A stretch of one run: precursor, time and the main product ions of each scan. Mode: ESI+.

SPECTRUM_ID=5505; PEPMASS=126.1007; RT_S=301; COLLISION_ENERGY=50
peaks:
126.1008   100 | 109.0742   36 | 99.0898   5 | 97.0739   3 | 42.0336   2
END

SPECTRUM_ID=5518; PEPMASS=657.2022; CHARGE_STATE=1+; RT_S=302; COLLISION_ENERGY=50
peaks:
495.0421   96 | 185.5614   80 | 154.9945   78 | 113.3847   90 | 100.5984   79 | 91.2810   91
87.1279   84 | 77.6801   100
END

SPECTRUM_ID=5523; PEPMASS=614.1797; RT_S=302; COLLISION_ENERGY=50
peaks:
614.1796   100 | 555.1663   83 | 496.1538   77 | 495.1458   52 | 494.1341   5 | 481.1344   15
480.1245   9 | 466.1062   6 | 421.4950   4 | 313.2147   4 | 243.8147   4 | 78.0079   4
END

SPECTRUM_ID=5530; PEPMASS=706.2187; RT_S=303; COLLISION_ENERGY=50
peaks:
616.1794   100 | 557.1752   48 | 430.4435   48 | 405.1691   42 | 254.1337   50
END

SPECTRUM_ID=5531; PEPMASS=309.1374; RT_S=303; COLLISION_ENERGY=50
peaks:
279.2685   49 | 277.2426   46 | 170.0632   65 | 122.0718   69 | 111.0450   54 | 59.0490   100
END

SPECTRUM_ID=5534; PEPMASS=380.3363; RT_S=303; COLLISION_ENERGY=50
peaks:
228.4388   80 | 217.5304   75 | 193.6246   65 | 189.2126   62 | 117.7800   66 | 101.5124   69
100.2983   64 | 69.9174   71 | 67.4497   70 | 62.0559   100
END

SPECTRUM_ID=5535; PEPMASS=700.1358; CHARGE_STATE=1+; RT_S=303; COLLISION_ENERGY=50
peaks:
143.1266   100 | 140.5119   84 | 119.3013   80 | 93.2248   71 | 85.3965   77
END

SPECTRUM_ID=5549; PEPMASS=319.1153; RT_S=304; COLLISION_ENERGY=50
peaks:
263.8546   57 | 204.0782   58 | 188.0212   59 | 142.0163   100 | 51.0160   50
END

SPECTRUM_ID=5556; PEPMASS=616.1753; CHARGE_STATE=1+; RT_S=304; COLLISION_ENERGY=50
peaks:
616.1752   100 | 557.1623   61 | 543.1483   1 | 542.1380   1 | 528.1207   1 | 498.1493   59
497.1414   36 | 496.1334   3 | 495.1277   1 | 485.1389   1 | 484.1356   2 | 483.1260   11
482.1183   7 | 481.1102   2 | 471.1269   1 | 470.1183   1 | 469.1104   2 | 468.1013   4
467.0942   2 | 456.1028   1
END

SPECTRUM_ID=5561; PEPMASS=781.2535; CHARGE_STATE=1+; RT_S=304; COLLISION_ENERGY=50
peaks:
760.3896   21 | 616.1762   100 | 613.0462   21 | 557.1630   87 | 498.1505   88 | 497.1416   45
441.4764   20 | 409.8350   20
END

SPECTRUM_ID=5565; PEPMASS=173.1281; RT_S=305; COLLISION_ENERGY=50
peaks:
170.3465   91 | 135.4843   93 | 104.5990   100 | 43.2986   92
END

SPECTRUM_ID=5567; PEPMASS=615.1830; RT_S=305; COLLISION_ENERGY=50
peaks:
615.1792   100 | 557.1650   21 | 556.1673   91 | 497.1549   68 | 496.1512   61 | 482.1313   22
481.1183   15 | 480.9989   11 | 144.0715   10 | 94.8690   10
END

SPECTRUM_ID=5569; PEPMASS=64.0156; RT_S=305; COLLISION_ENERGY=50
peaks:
41.7837   100
END

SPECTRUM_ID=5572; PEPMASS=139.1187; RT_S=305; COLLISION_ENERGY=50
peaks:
139.1192   4 | 92.1101   100 | 47.0531   14 | 46.0642   5 | 44.0485   2
END

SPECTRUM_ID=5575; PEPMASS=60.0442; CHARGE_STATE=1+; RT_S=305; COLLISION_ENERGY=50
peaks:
60.0443   100 | 43.0178   38 | 42.0339   1
END

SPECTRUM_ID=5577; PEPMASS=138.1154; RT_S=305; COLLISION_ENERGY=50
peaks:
92.1101   35 | 91.1068   100 | 47.0532   20 | 46.0498   6 | 43.0634   5
END

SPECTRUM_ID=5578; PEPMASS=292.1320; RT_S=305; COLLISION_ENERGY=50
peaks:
266.9345   28 | 132.8926   25 | 117.7986   24 | 94.7948   28 | 94.4874   27 | 93.5068   24
60.0809   100
END

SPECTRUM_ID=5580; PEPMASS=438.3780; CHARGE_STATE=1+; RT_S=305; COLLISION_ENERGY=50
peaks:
228.4243   62 | 172.8089   63 | 118.1467   60 | 93.5965   65 | 89.0595   100 | 51.6357   57
51.2160   60
END

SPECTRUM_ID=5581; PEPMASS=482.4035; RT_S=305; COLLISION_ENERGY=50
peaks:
412.8006   81 | 223.8532   77 | 153.8415   81 | 148.8099   79 | 133.0859   97 | 89.0603   100
END

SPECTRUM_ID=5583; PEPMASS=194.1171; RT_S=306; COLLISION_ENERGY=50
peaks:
194.1174   55 | 167.9082   40 | 135.0443   100 | 72.9998   33 | 64.9837   36
END

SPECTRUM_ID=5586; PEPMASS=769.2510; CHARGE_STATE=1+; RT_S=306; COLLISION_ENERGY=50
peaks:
744.2086   48 | 594.1712   65 | 521.1383   100 | 227.2072   43
END

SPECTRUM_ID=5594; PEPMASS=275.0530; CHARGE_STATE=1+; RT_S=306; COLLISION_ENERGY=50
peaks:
188.0227   100 | 94.2437   94 | 83.9895   69 | 67.7857   73
END

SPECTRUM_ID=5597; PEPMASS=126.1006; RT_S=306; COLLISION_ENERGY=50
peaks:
126.1008   100 | 109.0747   33 | 88.2998   13 | 68.7044   10 | 59.8707   11 | 58.4460   10
41.2937   10 | 41.1429   8 | 40.6108   10 | 40.5103   12
END

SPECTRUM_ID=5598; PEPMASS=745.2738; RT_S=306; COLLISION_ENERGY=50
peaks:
614.1794   100 | 555.1674   81 | 496.1542   43 | 271.1856   27
END

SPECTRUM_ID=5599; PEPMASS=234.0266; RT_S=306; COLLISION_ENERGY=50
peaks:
217.6100   88 | 132.9516   89 | 127.4906   94 | 108.3645   95 | 91.9576   100 | 53.5665   92
END

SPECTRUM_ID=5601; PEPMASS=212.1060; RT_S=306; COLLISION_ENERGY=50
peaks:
168.0692   83 | 157.0136   34 | 58.0652   100
END

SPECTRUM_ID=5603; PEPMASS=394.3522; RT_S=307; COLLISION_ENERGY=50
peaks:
394.3479   100 | 293.2451   72 | 134.0959   88 | 95.2960   88 | 57.5636   65 | 50.7532   75
END

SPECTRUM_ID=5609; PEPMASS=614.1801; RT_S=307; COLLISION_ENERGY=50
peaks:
614.1799   100 | 555.1672   79 | 519.3679   4 | 496.1535   74 | 495.1466   44 | 494.1418   4
481.1304   16 | 480.1207   8 | 466.1076   5 | 448.3884   4
END

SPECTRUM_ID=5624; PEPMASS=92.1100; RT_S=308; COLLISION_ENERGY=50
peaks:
92.1102   78 | 47.0532   100 | 46.0642   52 | 44.0487   20 | 42.0338   13
END

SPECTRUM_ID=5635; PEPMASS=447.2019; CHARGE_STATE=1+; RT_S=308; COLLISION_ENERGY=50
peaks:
417.0678   47 | 411.7436   47 | 402.8317   45 | 374.8378   39 | 366.9525   42 | 345.8111   42
338.7195   40 | 334.9369   38 | 325.2747   41 | 319.6906   46 | 313.9005   40 | 306.9939   43
306.9444   39 | 305.7287   40 | 245.2306   42 | 245.1031   38 | 235.0986   41 | 226.9887   42
226.1127   100 | 207.2561   48 | 203.8304   43 | 183.0346   47 | 166.8653   40 | 137.0804   45
135.8466   45 | 69.0383   41 | 55.9134   40 | 51.9365   50
END

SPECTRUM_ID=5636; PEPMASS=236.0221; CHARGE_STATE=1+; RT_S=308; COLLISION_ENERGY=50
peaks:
224.7245   100 | 94.8599   74 | 78.1432   88 | 68.6779   88
END

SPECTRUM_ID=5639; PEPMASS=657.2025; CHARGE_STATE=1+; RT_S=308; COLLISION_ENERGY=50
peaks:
652.0575   79 | 632.0679   88 | 580.9233   90 | 559.1343   84 | 554.4791   98 | 551.4083   80
504.3860   84 | 490.0904   79 | 480.5020   87 | 461.9064   90 | 440.2555   99 | 426.4258   88
422.0984   93 | 407.2964   90 | 373.8988   81 | 333.2753   84 | 329.7735   82 | 317.0693   92
304.2430   79 | 295.2485   80 | 252.9340   80 | 245.2092   82 | 243.7600   87 | 217.8047   79
197.0470   100 | 186.1065   96 | 150.1111   85 | 133.1420   84
END

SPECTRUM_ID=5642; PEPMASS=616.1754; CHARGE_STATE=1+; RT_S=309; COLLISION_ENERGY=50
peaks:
616.1756   100 | 557.1625   81 | 543.1483   1 | 542.1358   1 | 498.1495   81 | 497.1415   48
496.1328   4 | 495.1264   1 | 484.1321   2 | 483.1260   15 | 482.1182   8 | 481.1115   3
471.1242   2 | 470.1184   2 | 469.1106   2 | 468.1031   6 | 467.0930   2 | 455.0996   1
453.0797   1
END

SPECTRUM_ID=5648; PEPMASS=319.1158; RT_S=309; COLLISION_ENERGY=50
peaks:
207.0389   67 | 172.9967   60 | 142.0159   100 | 56.9878   48
END

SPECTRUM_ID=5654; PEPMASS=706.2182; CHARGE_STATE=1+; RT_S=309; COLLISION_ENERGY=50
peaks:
616.1721   87 | 588.3185   78 | 557.1659   100 | 258.8311   60 | 239.2745   79 | 146.0029   78
END

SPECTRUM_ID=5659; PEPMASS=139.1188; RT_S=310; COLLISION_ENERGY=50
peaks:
139.1196   4 | 92.1101   100 | 47.0531   14 | 46.0642   5 | 44.0486   2 | 42.0338   1
END

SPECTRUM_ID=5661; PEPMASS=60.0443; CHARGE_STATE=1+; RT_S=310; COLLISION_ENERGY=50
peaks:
60.0443   100 | 43.0178   36 | 42.0338   1
END

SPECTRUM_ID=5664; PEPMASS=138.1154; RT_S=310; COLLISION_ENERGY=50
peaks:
127.8629   5 | 103.9207   5 | 103.1003   6 | 92.1103   32 | 91.1067   100 | 47.0533   14
END

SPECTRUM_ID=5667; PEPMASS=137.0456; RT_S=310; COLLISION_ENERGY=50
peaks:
137.0458   100 | 128.8529   5 | 119.0354   7 | 110.0352   8 | 54.0849   5 | 41.9314   5
END

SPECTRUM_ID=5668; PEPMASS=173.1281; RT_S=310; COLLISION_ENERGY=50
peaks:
111.7630   100 | 107.2785   100 | 57.9876   85 | 55.7262   82 | 52.5428   92 | 49.7233   89
END

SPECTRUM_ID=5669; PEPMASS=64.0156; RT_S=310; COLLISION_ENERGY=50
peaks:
53.3724   87 | 43.3599   100 | 42.1651   82 | 41.3168   94
END

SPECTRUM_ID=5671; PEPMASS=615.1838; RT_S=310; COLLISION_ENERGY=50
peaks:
615.1845   100 | 557.1653   17 | 556.1688   56 | 497.1566   69 | 496.1494   42 | 482.1316   11
481.1280   12 | 104.0120   8
END

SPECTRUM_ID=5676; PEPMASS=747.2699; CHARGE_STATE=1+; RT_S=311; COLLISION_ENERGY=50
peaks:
627.7963   1 | 616.1754   100 | 616.0740   1 | 557.2739   2 | 557.1627   63 | 528.1256   1
498.1498   47 | 497.2350   2 | 497.1429   28 | 483.1276   10 | 482.1197   4 | 420.1126   2
END

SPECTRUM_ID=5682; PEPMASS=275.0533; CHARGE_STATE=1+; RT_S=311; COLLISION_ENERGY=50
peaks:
238.8234   91 | 178.9107   100 | 168.0679   91 | 116.1523   99
END

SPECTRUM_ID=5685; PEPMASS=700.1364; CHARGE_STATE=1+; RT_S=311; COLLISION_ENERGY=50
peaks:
395.6671   86 | 364.6992   90 | 328.7776   100
END

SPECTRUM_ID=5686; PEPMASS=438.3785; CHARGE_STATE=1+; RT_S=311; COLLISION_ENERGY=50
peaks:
288.8967   58 | 92.1367   46 | 89.0598   100 | 67.1954   51 | 62.7888   62
END

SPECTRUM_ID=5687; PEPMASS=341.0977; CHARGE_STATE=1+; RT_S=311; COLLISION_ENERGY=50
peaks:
207.2066   45 | 154.1231   100 | 116.7685   47 | 114.8779   55 | 102.1594   50 | 86.8402   50
59.5147   47
END

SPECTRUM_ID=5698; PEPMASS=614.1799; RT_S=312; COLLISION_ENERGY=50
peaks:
614.1809   100 | 594.8229   4 | 555.1671   75 | 496.2405   7 | 496.1541   85 | 495.1468   50
494.1422   5 | 481.1315   16 | 480.1227   8 | 466.1031   6 | 400.3599   5 | 185.1890   4
END

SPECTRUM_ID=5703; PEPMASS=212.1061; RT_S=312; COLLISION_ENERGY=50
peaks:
168.0695   57 | 104.0285   32 | 58.0652   100
END

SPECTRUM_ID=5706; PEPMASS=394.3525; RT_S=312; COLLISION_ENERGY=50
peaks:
394.3518   100 | 175.9293   70 | 77.9449   82 | 68.0205   82
END

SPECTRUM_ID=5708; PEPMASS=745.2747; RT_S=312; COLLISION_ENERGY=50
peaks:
614.1808   99 | 555.1647   100 | 496.1513   95 | 495.1460   43 | 347.7580   39 | 103.9561   37
END

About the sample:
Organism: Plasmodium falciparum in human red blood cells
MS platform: Thermo Orbitrap Exploris 240
Time: 12 h
Material: red blood cells
Dose: 41 µM
Strain: PfD7-GFP
Health: infected
Sample: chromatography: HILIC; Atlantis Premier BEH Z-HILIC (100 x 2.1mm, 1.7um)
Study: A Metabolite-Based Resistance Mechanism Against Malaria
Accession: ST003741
